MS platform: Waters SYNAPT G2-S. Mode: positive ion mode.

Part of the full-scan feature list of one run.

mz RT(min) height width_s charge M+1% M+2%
512.4136 8.97 1.0e3 219 - - -
262.1286 8.97 9.7e2 107 - - -
204.1131 8.97 8.3e2 115 - - -
164.0819 8.97 7.4e2 17 - - -
127.0732 8.97 7.4e2 202 - - -
813.6097 8.97 5.8e2 79 - - -
146.0814 8.97 5.7e2 32 - - -
244.1194 8.97 4.9e2 54 - - -
135.0444 8.97 4.5e2 49 - - -
169.0977 8.97 4.4e2 32 - - -
146.0933 8.97 4.0e2 22 - - -
455.2813 9.03 1.1e3 54 - - -
801.6345 9.03 9.5e2 108 - - -
476.2751 9.03 8.9e2 148 - - -
664.4444 9.03 8.8e2 24 - - -
786.5951 9.03 8.4e2 90 - - -
399.2493 9.03 8.3e2 182 - - -
370.2492 9.03 8.2e2 24 - - -
731.5294 9.03 7.6e2 62 - - -
647.4572 9.03 4.6e2 42 - - -
155.1182 9.03 4.2e2 58 - - -
124.1128 9.03 4.2e2 44 - - -
234.1839 9.03 4.1e2 32 - - -
803.6496 9.11 1.1e3 49 - - -
182.0923 9.11 1.1e3 44 - - -
325.2112 9.11 9.1e2 120 - - -
415.0357 9.11 9.1e2 153 - - -
207.0325 9.11 8.6e2 161 - - -
184.0912 9.11 7.0e2 29 - - -
210.1571 9.11 7.0e2 54 - - -
379.2291 9.11 6.6e2 58 - - -
304.1872 9.11 6.2e2 29 - - -
152.0709 9.11 6.1e2 86 - - -
237.1594 9.11 5.9e2 95 - - -
167.1550 9.11 5.4e2 41 - - -
277.1902 9.11 5.4e2 98 - - -
283.0482 9.11 4.7e2 37 - - -
540.4448 9.11 3.5e2 37 - - -
371.2288 9.17 9.5e2 20 - - -
830.6690 9.17 8.6e2 62 - - -
